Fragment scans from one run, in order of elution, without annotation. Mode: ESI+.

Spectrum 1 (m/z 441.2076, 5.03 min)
121.0973 16
133.0996 15
153.0895 16
156.0735 14
205.9067 13
237.1218 16
253.0880 16
273.0985 14
279.2068 15
309.1223 16
311.1270 15
318.6562 16
356.1711 14
366.2472 15
375.8502 15
385.0539 14
393.2083 19
441.2130 100

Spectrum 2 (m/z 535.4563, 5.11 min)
100.0779 9
148.1093 9
194.9307 8
210.1835 8
212.2017 19
223.0972 8
281.2688 11
309.2567 16
326.2715 8
352.0064 9
352.2982 17
353.2956 9
403.8309 8
408.3235 99
409.3255 22
436.3878 11
437.3722 11
535.4600 100

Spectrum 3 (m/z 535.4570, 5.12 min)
107.9661 14
150.0903 15
173.0922 13
201.0522 13
211.1832 13
281.1422 14
309.2501 38
310.2560 18
352.2910 17
353.3110 22
366.3195 15
408.3224 100
409.3273 27
436.3940 25
437.4040 17
501.1415 13
518.4245 14
535.4579 87

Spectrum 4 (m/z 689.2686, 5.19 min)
248.9984 4
260.1625 5
263.0951 4
298.2158 4
352.9075 5
363.0931 4
382.9210 4
404.2284 5
407.2824 4
442.0535 5
464.1913 4
497.2155 6
536.8981 4
558.2072 5
607.2863 4
615.2553 5
647.8792 5
689.2751 100

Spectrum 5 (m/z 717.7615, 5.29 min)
130.0519 19
147.0758 100
199.0816 19
217.0801 23
218.0825 22
234.1074 25
235.1045 18
236.1235 17
347.1820 21
357.2607 17
427.2283 22
444.2445 20
465.2156 19
532.8190 19
596.0087 23
628.9011 17
681.3836 17
688.4705 22

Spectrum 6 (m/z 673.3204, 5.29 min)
139.1124 20
148.0515 17
157.1267 16
210.0536 15
233.1269 35
331.1134 20
339.1623 18
352.0809 16
352.8842 16
355.1272 17
371.9897 18
410.0817 17
419.1549 18
435.1546 20
543.2888 17
568.9401 17
649.3223 16
673.3204 100

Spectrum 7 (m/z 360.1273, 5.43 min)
153.0867 11
162.0872 11
164.0252 100
165.0291 15
166.0216 46
185.0761 11
211.0585 11
225.2036 11
230.1101 16
245.1120 51
254.1163 67
255.1116 21
272.0992 14
310.1299 11
319.1678 36
330.2796 12
334.1810 14
337.1770 11

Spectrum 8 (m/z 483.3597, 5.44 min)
113.0429 22
132.1048 19
164.0262 19
171.0635 17
197.1965 19
223.1446 18
255.0544 19
281.2598 100
282.2629 27
283.2614 18
289.1162 17
309.1427 19
356.2194 18
367.2777 19
378.7179 18
415.9786 19
451.3332 26
481.3033 25

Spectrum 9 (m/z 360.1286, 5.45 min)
164.0256 100
165.0280 8
166.0208 10
174.0804 5
216.0643 5
245.1093 14
254.1152 42
272.1001 11
273.1310 5
309.1501 8
312.1650 8
315.1057 8
319.1682 9
323.1662 5
324.1193 10
330.2733 6
334.1829 10
345.1465 7

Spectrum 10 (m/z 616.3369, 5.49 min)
230.1497 9
268.1248 9
312.2049 9
394.1701 9
395.1984 10
399.2060 16
459.2506 11
479.2377 16
480.2495 11
489.3790 9
492.2661 9
496.2668 100
497.2694 52
507.2624 14
507.2958 9
538.6501 10
596.3143 9
605.2313 9

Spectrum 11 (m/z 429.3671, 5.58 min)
107.0829 21
114.0589 21
116.0706 97
117.0724 18
129.1255 20
158.0808 80
159.0814 17
189.0147 19
197.0457 18
237.2200 22
266.2648 17
280.0656 20
308.3076 20
321.1765 18
352.2822 20
353.2980 20
370.2925 82
429.3661 100

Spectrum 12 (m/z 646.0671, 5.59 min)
110.0856 10
120.0811 9
229.1544 100
230.1565 15
311.1597 16
357.2008 17
358.2124 9
358.2375 9
395.2667 9
414.7667 10
452.1951 9
471.3080 27
529.3389 9
585.3736 62
585.8754 33
586.3870 29
602.3415 10
644.3934 9

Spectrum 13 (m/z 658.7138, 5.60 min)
229.1534 100
230.1526 13
233.1260 14
311.1622 13
342.2515 20
373.1797 14
376.2131 16
470.6840 13
473.0617 13
604.3529 79
604.8422 18
604.9000 29
605.3588 27
605.3710 24
607.3622 20
615.0252 15
655.3112 13
658.7219 22

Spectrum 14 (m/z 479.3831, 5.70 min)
107.9694 10
116.0704 49
117.0740 16
119.0844 13
158.0827 55
159.0879 19
163.1483 9
175.1395 14
184.0708 22
214.1814 10
245.2190 20
376.3132 18
379.3655 11
395.2863 9
402.3038 11
420.3113 38
421.3119 14
479.3847 100

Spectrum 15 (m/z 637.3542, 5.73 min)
155.1127 16
169.0471 15
228.0861 19
294.9456 15
324.8962 17
365.1035 64
376.2049 14
421.1337 18
437.1916 15
447.1767 15
493.1690 15
525.3018 15
527.3164 16
533.2317 15
553.1819 15
634.8598 16
635.2614 16
637.3627 100

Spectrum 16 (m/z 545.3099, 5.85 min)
104.1067 42
121.1011 52
137.0585 100
159.1240 41
175.1448 32
176.9943 33
183.1148 46
184.0746 69
189.0911 61
203.1049 88
203.1442 54
213.0441 32
230.1588 34
271.2077 39
272.2079 36
341.1735 35
389.2455 42
407.2538 39

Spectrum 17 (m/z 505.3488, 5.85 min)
95.0851 13
104.1045 14
176.0609 10
184.0694 13
185.0969 20
186.0729 13
231.1987 10
235.1279 13
255.1852 11
261.0362 10
277.1124 12
313.8782 12
339.2390 10
345.0257 14
462.3918 10
475.3369 23
503.3200 11
505.3470 100

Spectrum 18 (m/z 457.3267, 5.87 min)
104.1064 11
146.1135 9
177.1293 10
185.0779 10
209.0542 9
225.0576 11
237.1309 10
238.9610 10
247.1331 9
255.1691 9
287.1875 9
291.1335 11
346.1873 9
350.0602 9
357.1181 9
357.1874 14
455.3829 9
457.3275 100

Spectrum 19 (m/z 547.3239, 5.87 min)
119.0887 20
137.0616 41
175.0744 20
204.0830 19
207.1249 19
241.1261 21
267.1812 21
291.1539 26
312.1562 19
379.2573 26
389.2414 19
452.2752 19
469.2824 44
487.3033 76
488.3086 38
530.3463 24
545.3323 26
547.3235 100

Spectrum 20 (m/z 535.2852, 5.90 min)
116.0698 16
124.9912 15
145.1049 21
173.0843 16
175.1194 15
196.0996 17
200.1587 15
212.1184 16
249.0955 15
251.1287 18
262.9256 20
264.0609 19
311.2533 31
312.0965 18
324.1936 15
397.1680 15
421.2278 16
535.2892 100

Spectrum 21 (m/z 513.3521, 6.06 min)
95.0869 13
161.1284 10
171.1026 10
185.0669 10
196.9895 13
198.9805 9
204.8939 12
232.9265 10
253.1067 10
273.1311 14
290.8685 10
323.0728 10
344.1793 13
345.2324 12
353.1686 10
371.1765 14
511.3439 33
513.3540 100

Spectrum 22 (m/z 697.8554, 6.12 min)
199.1437 12
263.1306 17
385.8903 11
428.1759 11
441.3299 11
457.3347 11
575.3653 43
597.3497 100
598.3488 23
599.3497 18
619.3119 12
619.3564 11
633.8130 11
633.8533 18
634.3192 13
634.3586 11
638.3304 19
695.3629 11

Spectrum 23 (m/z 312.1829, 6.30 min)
91.0573 57
98.9861 72
105.0721 57
136.9926 69
147.1184 53
154.9998 100
159.1189 54
159.1440 48
173.0073 48
181.0871 60
198.0104 54
205.0878 57
205.1932 49
215.1697 48
216.1781 49
220.0519 63
267.1356 63
310.1727 50

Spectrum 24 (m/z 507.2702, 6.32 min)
101.9541 17
104.1156 19
131.0936 17
155.0062 18
183.1040 19
196.0244 17
232.9236 21
233.1363 18
239.1272 17
241.1596 17
253.1165 19
332.6765 22
337.1673 17
363.1914 18
401.2558 17
437.2376 22
439.2541 18
507.2703 100

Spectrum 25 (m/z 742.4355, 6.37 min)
218.1169 14
227.9633 15
447.9143 14
495.3600 17
553.1969 17
554.8599 14
647.4337 17
683.4065 36
684.3621 21
704.4328 100
705.4439 88
706.4396 28
724.9156 16
725.4536 21
726.4003 16
733.4462 18
735.4224 28
742.4401 25

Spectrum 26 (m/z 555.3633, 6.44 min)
97.1060 10
109.1000 10
133.1039 9
137.1360 9
162.9421 8
173.1312 10
179.0706 9
220.9294 10
239.2320 8
258.2529 8
263.1978 9
313.2719 30
357.1340 8
495.3496 9
496.3469 8
509.3018 8
553.3405 8
555.3671 100

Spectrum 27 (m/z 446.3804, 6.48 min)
106.0741 9
111.0398 11
133.1019 8
173.0713 8
173.0949 8
183.1176 9
184.0371 8
185.1051 10
193.0876 9
232.2105 10
266.9114 9
301.1165 11
318.8837 8
334.0866 8
347.2140 9
375.1870 8
401.1762 9
446.3840 100

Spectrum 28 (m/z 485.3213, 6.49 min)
123.0035 13
130.0680 14
184.0684 15
194.9449 15
213.0470 13
271.1550 12
283.1983 15
311.1271 16
329.1361 12
343.0214 12
359.1823 19
362.1720 12
365.2083 12
371.1579 12
390.2066 16
443.2634 19
483.2974 13
485.3244 100

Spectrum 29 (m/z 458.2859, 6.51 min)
146.1184 13
166.9373 13
171.1106 12
186.9181 14
188.0676 33
193.1898 14
230.0818 24
259.1041 11
285.1038 12
293.1974 13
310.1904 13
311.2151 72
364.1707 12
373.1773 13
377.1941 14
378.2771 12
413.2116 16
458.2870 100

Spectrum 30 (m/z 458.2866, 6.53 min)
149.0944 11
188.0667 27
215.1768 13
230.0773 13
245.0938 10
254.1808 11
277.1879 11
292.7276 11
293.2076 12
311.2191 66
312.2187 24
324.1642 11
328.0132 11
419.2522 11
422.2708 12
438.3858 11
441.3159 12
458.2849 100

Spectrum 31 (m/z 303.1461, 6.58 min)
91.0541 43
98.9764 53
131.0854 49
175.0771 43
187.0769 57
189.1682 60
193.0982 38
201.0894 44
201.1627 40
205.1190 51
213.1105 42
222.0986 39
223.1038 100
224.1237 38
232.1113 77
233.1146 67
241.1139 74
263.1460 44

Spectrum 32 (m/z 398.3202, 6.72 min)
95.0889 22
182.1609 27
215.0151 22
245.7397 21
282.2611 21
285.2380 23
299.7261 21
307.2250 22
313.1178 41
322.2605 22
325.7493 79
326.2462 44
334.7550 100
335.2550 34
335.7601 36
342.7668 21
344.1130 25
398.3193 81

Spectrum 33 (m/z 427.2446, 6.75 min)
123.1139 22
131.0881 39
145.1013 31
155.0831 41
157.0964 19
158.1014 26
167.0890 34
178.9958 31
205.0252 19
211.1448 24
229.0521 19
255.1083 20
309.1147 100
310.1183 32
313.1114 34
315.1386 23
324.3277 37
331.1161 19

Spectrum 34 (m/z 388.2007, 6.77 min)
95.0833 2
107.0542 2
141.0135 3
149.0245 3
163.1510 3
165.0708 3
166.0849 2
187.1470 3
192.1463 3
197.0430 3
215.0972 3
240.1134 3
262.2921 3
303.0400 2
322.1891 2
324.3268 3
329.1436 2
388.2024 100

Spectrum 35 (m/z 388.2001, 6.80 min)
105.0048 15
115.0536 18
128.0603 16
137.0197 15
144.0521 18
175.0088 19
189.0847 15
195.1171 15
200.1446 23
237.9991 20
238.0973 20
241.0576 16
241.1194 20
297.2814 15
333.1522 17
345.1365 16
348.0673 16
388.2010 100

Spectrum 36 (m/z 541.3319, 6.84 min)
94.0362 17
132.1141 15
142.9387 12
156.0859 13
201.9946 26
205.1224 13
211.1456 20
212.1966 15
231.0715 12
241.0174 17
245.1380 12
292.8918 13
313.2191 15
348.9961 13
368.9792 13
453.4823 15
497.2170 14
541.3347 100

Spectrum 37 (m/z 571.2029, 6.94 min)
104.1066 8
175.0751 9
181.1010 10
185.0811 11
191.0332 10
248.0858 8
249.1686 12
289.0463 9
301.1585 11
322.1802 8
349.1904 8
353.2970 8
357.1642 10
382.2170 9
389.2408 12
500.3563 10
513.2504 8
571.2092 100

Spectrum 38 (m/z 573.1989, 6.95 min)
107.9743 8
133.0949 8
251.1540 7
275.1512 11
304.9028 8
307.2949 7
372.2128 8
377.2674 10
409.1799 8
409.2766 8
457.0706 7
473.2823 7
483.0040 10
535.2203 8
541.3383 8
570.3231 9
571.2041 65
573.2042 100

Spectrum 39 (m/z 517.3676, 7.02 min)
107.9619 12
131.0890 13
140.0623 13
146.1087 12
172.9272 11
174.0229 11
199.1266 12
302.1463 11
304.2324 11
310.8847 11
315.1386 13
365.1891 11
374.2737 13
381.2032 12
404.3272 17
445.2598 13
514.4039 17
517.3713 100

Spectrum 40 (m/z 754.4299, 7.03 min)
132.0775 24
181.1246 20
220.9297 26
316.9885 25
391.1976 21
482.0684 24
511.8568 24
523.2708 25
584.9399 23
593.2675 22
597.6236 20
607.2759 20
723.4177 100
723.4910 21
724.4273 57
725.4228 64
726.3962 20
752.5398 20

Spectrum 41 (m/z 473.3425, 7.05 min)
107.0869 11
109.0960 12
119.0887 11
139.1125 12
145.0988 11
165.0500 12
165.1242 10
200.9552 11
223.0646 13
223.1092 12
231.9375 11
239.7368 12
243.1664 11
245.1815 18
283.2048 11
369.1397 12
437.3248 11
473.3466 100

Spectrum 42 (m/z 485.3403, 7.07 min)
105.1026 10
107.9659 12
173.0710 9
191.1067 7
212.9275 9
273.1046 10
281.2018 8
295.2770 8
328.1072 9
343.1645 11
344.2012 10
349.7098 10
428.2490 8
441.8181 8
447.3254 9
483.2657 8
483.3561 10
485.3438 100

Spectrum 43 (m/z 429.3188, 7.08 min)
98.9839 9
145.0664 7
151.0718 8
159.0735 8
191.1370 10
249.9502 8
253.1984 10
263.1719 8
276.1354 8
295.1463 14
295.1668 14
302.2323 7
312.2965 10
339.2493 7
340.8604 8
369.2693 7
395.2224 7
429.3183 100

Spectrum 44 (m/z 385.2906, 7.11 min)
148.9540 7
149.0001 13
186.0486 14
193.0323 5
216.1725 12
229.0522 5
231.0989 9
235.1281 9
241.0671 12
254.2483 8
273.0263 10
275.1118 10
288.9172 6
317.1560 13
318.1628 11
319.1931 11
380.7198 9
385.2921 100

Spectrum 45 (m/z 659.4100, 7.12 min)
133.1042 16
273.1153 16
293.2089 19
295.0930 17
311.2220 17
317.1451 28
319.1255 19
328.1116 15
358.1761 18
371.1962 19
385.1725 100
388.1141 17
391.2531 22
474.1100 21
561.3195 20
625.3639 15
639.3867 18
659.4116 23

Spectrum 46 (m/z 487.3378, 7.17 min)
91.0555 13
148.9564 19
184.0776 12
185.1132 10
216.9281 11
218.9299 13
231.1715 10
270.2088 16
311.1272 16
343.2759 15
373.0276 13
375.0791 10
419.1680 11
444.3369 9
460.1993 10
469.3207 12
471.3968 10
487.3397 100

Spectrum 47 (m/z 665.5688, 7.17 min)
142.9389 14
159.0050 14
185.0970 13
238.9274 13
280.1389 15
281.2926 17
342.3105 18
376.2209 16
388.2513 14
392.2167 21
399.2198 17
441.3325 25
515.1133 17
568.7798 15
591.7905 14
662.4177 20
663.4638 41
665.5775 100

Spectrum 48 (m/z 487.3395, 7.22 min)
103.0120 13
111.1197 18
199.1327 16
211.1489 14
213.0880 13
215.0272 13
271.1652 16
276.7353 13
282.2116 12
291.2425 19
315.1917 16
317.1534 15
332.8550 12
383.1628 14
449.3098 13
485.3340 15
485.8214 14
487.3395 100

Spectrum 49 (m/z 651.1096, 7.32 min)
141.1269 7
142.9318 6
156.9799 6
223.0649 7
233.0788 6
243.9379 11
248.9105 5
277.1822 6
381.1433 6
427.1306 7
439.8595 8
557.8171 6
570.2714 6
623.2358 6
627.2119 11
649.1136 40
649.4276 7
651.1143 100

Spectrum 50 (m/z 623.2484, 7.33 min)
309.1085 41
311.2238 36
312.1651 35
321.1696 35
333.1992 57
335.2152 63
337.2298 38
404.9322 39
428.0854 39
529.2140 36
545.2175 87
546.2231 43
551.2933 35
573.2277 54
605.2393 100
606.2372 82
620.4487 49
623.2536 93

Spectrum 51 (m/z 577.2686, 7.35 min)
91.0516 12
150.0756 10
155.1102 12
168.0782 18
226.9587 11
236.9255 12
399.2686 11
411.2596 14
419.2906 14
419.3169 12
455.3741 12
479.3218 12
495.3455 100
496.3509 18
497.3447 16
512.1672 11
575.3600 15
575.4203 35

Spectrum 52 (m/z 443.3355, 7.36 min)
97.0982 11
123.0409 10
123.1182 10
127.0353 13
128.9536 9
135.0027 10
153.0598 9
159.1188 12
163.0795 10
167.0065 11
180.0735 10
182.1303 10
187.0731 9
220.9384 13
253.1669 9
275.1477 15
351.2339 11
443.3306 100

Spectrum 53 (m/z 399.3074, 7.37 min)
97.0666 13
107.0928 14
113.0944 14
171.0111 10
173.0916 13
189.0157 13
194.9358 12
201.0827 12
251.1785 15
267.1544 14
274.0786 9
279.0729 16
285.1734 14
287.1253 10
315.2856 11
359.2527 10
363.2472 10
399.3095 100

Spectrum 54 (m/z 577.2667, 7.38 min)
106.0512 11
107.0928 9
168.0765 100
168.1500 12
226.9448 11
241.1279 15
262.9165 9
289.1462 10
290.1555 11
299.2396 11
307.1230 11
310.1964 11
495.3340 17
511.2026 10
539.2651 12
558.2849 11
575.4104 28
575.5088 12

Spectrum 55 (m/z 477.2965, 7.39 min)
113.0579 8
135.0027 8
150.0878 8
173.1288 7
219.0022 8
246.1517 8
263.2046 7
265.1843 6
272.8813 6
355.2364 7
382.0448 9
387.3221 7
419.2368 7
436.0564 11
456.2719 10
473.1566 7
475.3318 10
477.2981 100

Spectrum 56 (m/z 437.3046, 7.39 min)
109.1003 21
137.0590 100
147.1144 21
161.1329 24
177.0913 20
179.0682 25
191.1070 16
201.0877 26
203.1089 19
211.1051 16
215.1092 28
217.0887 20
229.1234 16
231.1350 15
243.1374 36
257.1519 21
285.1450 35
288.1631 15

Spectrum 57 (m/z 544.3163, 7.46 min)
128.9583 17
264.2067 11
269.0389 26
273.1809 12
278.1538 13
288.1912 100
289.2026 17
293.2089 13
294.3141 12
311.2044 12
316.1891 19
331.2192 12
404.2396 12
426.9372 13
507.2704 12
511.3461 15
527.3308 13
544.3135 37

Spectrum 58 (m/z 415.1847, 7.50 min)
111.1173 17
121.0994 12
150.1263 16
159.1239 14
191.1427 13
201.1707 16
223.0883 12
229.1875 13
289.0319 11
301.2060 12
307.2738 11
323.1516 11
324.9608 12
325.2479 11
346.1761 14
347.1936 100
348.1979 11
362.2285 11

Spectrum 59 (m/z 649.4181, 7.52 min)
117.0861 9
169.1015 10
285.1775 9
291.1335 11
295.0004 10
311.2391 10
318.1801 9
323.1959 17
340.2805 10
347.1965 100
348.1990 29
359.2198 9
372.2588 12
374.1850 9
377.2286 10
432.2413 11
522.3242 10
647.4333 12

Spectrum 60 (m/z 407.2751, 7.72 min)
139.0840 13
169.0494 11
188.9174 17
220.9380 12
237.1426 14
264.2026 18
281.1750 14
282.1723 16
293.1806 12
295.1508 71
301.0638 13
332.1931 11
341.1762 12
348.1852 16
353.2540 19
391.2675 12
405.2913 15
407.2766 100

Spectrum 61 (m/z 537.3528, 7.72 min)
149.1333 7
158.9629 7
164.0744 7
185.0720 9
191.1863 10
226.2589 7
231.1348 8
262.9220 7
279.0199 9
307.2208 7
329.1964 7
342.1289 7
363.1829 7
421.8805 7
477.3422 16
533.0480 7
534.3445 9
537.3527 100

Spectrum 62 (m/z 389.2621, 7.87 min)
95.0868 14
107.0847 17
125.0244 19
135.0025 12
153.0202 15
193.0567 13
282.8528 13
289.1060 15
319.6689 18
343.1938 100
344.1984 25
345.1955 19
346.2831 13
349.2149 14
350.2114 14
361.2082 55
362.2000 34
387.2236 12

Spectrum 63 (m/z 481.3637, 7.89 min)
157.0019 4
176.0078 4
177.1237 4
193.0761 3
215.1811 4
237.1122 4
295.1572 5
311.1509 4
327.2173 4
340.2177 4
344.1982 5
345.2321 6
349.2133 20
365.2113 5
410.2951 4
435.2498 4
478.2866 5
481.3653 100

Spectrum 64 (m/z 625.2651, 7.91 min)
76.0141 11
95.0519 11
161.0172 10
232.1433 10
349.2163 9
365.0858 10
503.2438 12
521.2619 13
538.2502 15
539.2572 11
546.9128 10
564.3508 12
565.2411 44
566.2410 17
579.2704 11
607.2512 14
622.4164 10
625.2590 100

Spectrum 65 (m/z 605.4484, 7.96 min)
129.9975 6
147.0870 6
210.0826 6
218.0519 5
219.0876 6
236.0533 5
301.2163 6
303.2403 5
307.1238 5
325.2102 100
326.2161 20
337.2081 5
339.2534 5
527.2022 10
591.2730 12
603.1874 7
603.2249 7
603.3922 7

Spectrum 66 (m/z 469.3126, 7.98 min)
123.0497 10
124.9400 11
130.9910 10
135.0050 9
158.9657 8
220.0991 9
231.7404 11
262.9398 10
309.2025 10
319.1535 10
325.1653 11
327.1673 8
363.2139 12
371.2687 8
438.2574 11
467.2505 9
467.3059 16
469.3145 100

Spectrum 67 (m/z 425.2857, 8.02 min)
110.1062 14
117.0686 21
128.0847 16
128.9534 13
135.1204 12
161.0246 16
189.0843 17
220.9308 12
222.9453 14
256.1583 13
307.1930 10
313.2078 14
343.2306 13
349.2222 12
365.1617 10
393.2345 14
423.2307 16
425.2855 100

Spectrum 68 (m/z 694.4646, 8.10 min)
99.0431 80
142.0848 36
152.0717 22
154.0870 36
172.1117 24
212.1068 24
256.1653 22
288.9183 34
336.9287 27
564.3976 59
565.4011 31
571.9450 24
597.4490 26
614.1418 24
646.4359 22
688.8066 22
691.3137 100
692.3096 65

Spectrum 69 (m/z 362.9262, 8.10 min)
107.0479 30
158.9644 100
160.9695 26
200.9479 33
226.9516 36
235.0455 35
243.1106 21
251.2140 28
258.9088 30
308.1608 22
318.9334 23
319.1964 25
328.8472 38
345.2438 24
353.2887 31
361.2406 26
361.3013 15

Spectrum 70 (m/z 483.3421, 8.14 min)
104.1051 5
109.0956 5
149.1332 5
158.9653 5
159.1209 5
172.1190 6
194.9330 5
198.9716 5
226.9478 7
284.8878 5
289.2070 4
383.2894 5
401.3370 8
409.3920 5
424.3323 9
481.2586 5
481.2664 5
483.3430 100

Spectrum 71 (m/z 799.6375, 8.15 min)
158.9628 11
162.1021 10
227.9592 10
378.9186 11
423.3244 11
430.1902 15
439.1483 13
483.3445 100
483.4136 16
484.3495 38
484.4030 11
484.4951 13
485.3452 14
486.3389 16
541.8923 11
660.3619 11
718.4080 16
790.8132 14

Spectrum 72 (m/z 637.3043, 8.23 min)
158.9590 26
226.9509 59
282.2001 18
302.9554 19
394.0870 26
423.0911 17
496.8250 19
500.7097 18
502.8718 19
515.3326 25
525.1742 23
552.2642 19
581.2377 100
582.2559 31
583.2643 19
635.2753 19
635.3254 42
637.3044 36

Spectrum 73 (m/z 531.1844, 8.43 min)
129.9859 18
158.9554 18
193.0843 14
226.9510 14
249.2256 17
251.0872 15
256.9775 15
316.2371 14
327.2248 100
328.2311 27
347.3021 17
395.1944 16
395.2252 34
455.3352 16
459.3316 18
484.0926 23
525.1652 13
529.4023 48

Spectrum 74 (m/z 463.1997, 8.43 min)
182.1273 16
225.0959 15
259.1804 16
283.1105 22
302.1353 16
327.2242 100
328.2334 37
329.2346 13
336.1733 16
339.2051 14
377.2357 16
381.3169 21
383.1339 17
383.2937 15
395.3131 15
397.3297 16
415.3129 17
427.9152 17

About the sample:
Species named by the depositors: Scleractinia
MS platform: maXis
Preparation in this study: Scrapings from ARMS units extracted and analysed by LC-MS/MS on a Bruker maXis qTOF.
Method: maXis qTOF LC-MS
Material: ARMS unit scrapings
Setting: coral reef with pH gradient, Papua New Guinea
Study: Papua New Guinea pH gradient ARMS
Tags: marine, coral, ARMS
Accession: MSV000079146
